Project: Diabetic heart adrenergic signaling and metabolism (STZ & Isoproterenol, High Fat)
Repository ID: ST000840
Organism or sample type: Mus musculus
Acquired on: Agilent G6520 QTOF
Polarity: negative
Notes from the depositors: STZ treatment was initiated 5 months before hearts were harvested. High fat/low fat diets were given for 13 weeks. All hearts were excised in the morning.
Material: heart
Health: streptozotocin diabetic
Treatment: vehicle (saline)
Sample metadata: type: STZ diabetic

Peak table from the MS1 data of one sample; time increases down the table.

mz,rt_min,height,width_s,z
790.504,13.21,1.0e3,27,-
260.867,13.21,9.9e2,46,-
529.272,13.21,9.5e2,16,-
260.102,13.24,1.6e3,9,-
117.010,13.24,1.5e3,11,-
307.101,13.26,1.5e3,10,-
489.254,13.26,9.9e2,42,-
789.504,13.28,2.8e3,45,-
114.918,13.28,1.5e3,97,-
515.257,13.29,9.5e2,26,-
116.027,13.29,8.9e2,12,-
888.511,13.31,8.7e2,26,-
433.275,13.33,9.0e2,40,-
228.836,13.36,1.4e3,51,-
256.223,13.36,9.2e2,10,-
248.960,13.44,1.0e3,46,-
312.777,13.46,1.3e3,4,-
350.768,13.46,1.1e3,32,-
256.225,13.46,8.9e2,7,-
137.027,13.48,3.0e3,10,-
342.808,13.48,1.1e3,24,-
448.096,13.48,8.4e2,9,-
180.940,13.51,9.0e2,12,-
312.781,13.52,1.0e3,7,-
249.017,13.56,8.3e2,19,-
790.516,13.59,1.0e3,7,-
312.777,13.59,1.0e3,14,-
230.833,13.64,1.2e3,15,-
442.113,13.66,9.4e2,11,-
136.927,13.67,8.5e2,24,-
154.911,13.69,4.5e3,13,-
310.782,13.69,1.8e3,14,-
196.908,13.69,9.4e2,12,-
345.075,13.69,8.4e2,34,-
248.961,13.71,1.1e3,19,-
180.942,13.71,9.1e2,23,-
72.965,13.74,1.4e3,95,-
515.258,13.74,9.0e2,6,-
188.990,13.74,8.8e2,6,-
333.045,13.76,1.1e3,12,-
256.223,13.76,1.0e3,37,-
790.502,13.76,8.6e2,21,-
204.963,13.77,1.7e3,10,-
168.013,13.79,1.8e3,12,-
352.770,13.79,1.0e3,15,-
489.250,13.81,9.4e2,9,-
433.278,13.82,1.0e3,25,-
442.116,13.82,9.5e2,17,-
222.873,13.86,9.9e2,9,-
225.940,13.89,3.7e3,5,-
245.904,13.89,2.1e3,8,-
291.909,13.89,2.0e3,8,-
378.922,13.91,3.4e3,5,-
227.934,13.91,3.1e3,9,-
307.884,13.91,2.1e3,9,-
134.886,13.91,2.0e3,23,-
189.978,13.91,1.8e3,9,-
229.928,13.91,1.5e3,8,-
251.976,13.91,1.4e3,9,-
275.937,13.91,9.3e2,8,-
211.960,13.91,9.2e2,10,-
365.846,13.91,8.6e2,6,-
71.009,13.92,3.0e3,10,-
324.992,13.92,2.9e3,7,-
209.966,13.92,2.2e3,9,-
267.949,13.92,1.7e3,11,-
346.971,13.92,1.6e3,7,-
364.944,13.92,9.1e2,4,-
347.874,13.92,8.9e2,8,-
114.012,13.94,4.4e3,9,-
362.946,13.94,3.2e3,8,-
88.034,13.94,2.7e3,10,-
509.995,13.96,8.8e2,5,-
360.985,13.97,2.3e3,8,-
394.934,13.97,1.2e3,10,-
524.004,13.99,1.0e3,6,-
545.991,14.01,1.1e3,7,-
539.983,14.02,1.3e3,8,-
203.993,14.04,4.3e3,12,1
575.976,14.04,2.7e3,8,1
243.944,14.04,2.1e3,9,-
265.992,14.04,1.7e3,15,-
560.005,14.04,1.7e3,8,-
629.906,14.04,1.2e3,6,-
289.949,14.04,8.2e2,6,-
219.966,14.06,3.7e3,13,-
337.047,14.06,3.4e3,8,-
184.993,14.06,3.1e3,8,-
591.952,14.06,1.7e3,8,-
613.930,14.06,1.6e3,8,1
597.958,14.06,1.6e3,8,-
480.877,14.06,1.3e3,9,-
979.605,14.06,1.3e3,10,-
553.996,14.06,1.3e3,8,-
538.018,14.06,9.5e2,7,-
359.028,14.06,9.2e2,9,-
223.981,14.07,3.4e3,14,-
259.918,14.07,2.5e3,11,-
466.904,14.07,9.7e2,7,-
241.949,14.09,4.5e3,15,1
257.921,14.09,4.2e3,15,-
321.899,14.09,2.3e3,16,-
281.961,14.09,2.0e3,13,-
464.907,14.09,1.8e3,11,-
221.963,14.09,1.6e3,11,-
480.883,14.09,8.7e2,5,-
305.925,14.11,2.7e3,16,-
448.932,14.11,1.0e3,10,-
315.882,14.11,9.3e2,13,-
289.953,14.12,1.3e3,11,-
297.912,14.12,1.1e3,11,-
379.862,14.12,1.0e3,8,-
437.057,14.16,1.1e3,40,-
489.249,14.16,8.8e2,7,-
515.262,14.17,8.5e2,58,-
145.053,14.19,1.2e3,10,-
211.070,14.19,1.1e3,14,-
292.813,14.20,1.3e3,29,-
60.989,14.22,1.6e3,62,-
441.114,14.24,2.2e3,90,1
110.891,14.25,1.4e3,53,-
358.784,14.25,1.1e3,35,-
419.045,14.29,2.5e3,37,-
248.961,14.29,1.1e3,21,-
310.783,14.30,9.3e2,20,-
160.051,14.30,9.2e2,10,-
296.806,14.30,8.8e2,10,-
196.912,14.30,8.4e2,5,-
294.807,14.32,1.5e3,37,-
72.964,14.32,1.4e3,44,-
276.839,14.34,1.7e3,45,-
204.901,14.35,2.6e3,91,-
523.055,14.35,1.2e3,10,-
489.254,14.35,1.0e3,30,-
154.906,14.37,3.8e3,60,-
428.008,14.37,3.7e3,10,1
525.039,14.37,2.0e3,10,-
108.894,14.37,1.7e3,50,-
260.866,14.37,1.1e3,19,-
180.941,14.37,9.2e2,18,-
487.079,14.39,2.3e3,10,1
443.113,14.39,1.1e3,27,1
662.077,14.40,1.0e3,11,-
562.016,14.40,9.6e2,13,-
577.985,14.42,1.8e3,12,-
278.834,14.47,1.5e3,47,-
180.941,14.47,9.9e2,31,-
196.907,14.47,8.9e2,9,-
222.874,14.50,1.1e3,23,-
894.552,14.52,1.7e3,8,-
253.037,14.54,1.4e3,11,-
603.936,14.54,1.3e3,167,-
342.809,14.54,9.1e2,35,-
381.076,14.57,9.5e2,11,-
260.868,14.60,1.1e3,32,-
112.044,14.62,1.2e3,12,-
282.237,14.62,8.4e2,46,-
603.940,14.67,1.4e3,14,-
222.876,14.69,9.6e2,19,-
489.257,14.70,1.2e3,25,-
210.989,14.70,8.5e2,15,-
443.111,14.72,1.1e3,79,-
156.907,14.72,1.1e3,7,-
345.074,14.74,9.6e2,36,-
154.934,14.75,3.2e3,60,-
248.960,14.77,8.9e2,15,-
789.508,14.77,8.3e2,6,-
156.902,14.80,9.6e2,10,-
278.831,14.82,9.2e2,8,-
501.238,14.83,9.6e2,13,-
256.222,14.87,9.7e2,68,-
399.013,14.92,1.9e3,11,1
383.036,14.92,1.0e3,6,-
887.525,14.92,9.6e2,11,-
140.933,14.92,8.7e2,7,-
245.073,14.93,3.6e3,13,1
176.034,14.95,8.4e2,56,-
154.928,14.98,3.2e3,6,-
196.018,15.00,1.0e3,9,-
116.953,15.02,1.3e3,45,-
239.021,15.05,4.2e3,10,-
261.003,15.05,9.7e2,8,-
145.052,15.07,1.2e3,19,-
222.872,15.08,9.1e2,7,-
145.050,15.18,9.3e2,8,-
472.232,15.22,8.3e2,25,-
447.253,15.23,8.9e2,21,-
333.102,15.25,1.1e3,14,-
513.273,15.27,1.1e3,48,-
828.960,15.28,1.5e3,391,-
271.090,15.28,9.5e2,11,-
388.113,15.30,8.3e2,8,-
327.048,15.33,1.5e3,7,-
938.966,15.33,9.3e2,116,-
215.020,15.33,8.2e2,40,-
289.101,15.35,4.2e3,11,-
258.909,15.35,1.1e3,6,-
482.989,15.37,2.3e3,11,-
515.261,15.37,9.4e2,23,-
467.015,15.40,1.5e3,12,-
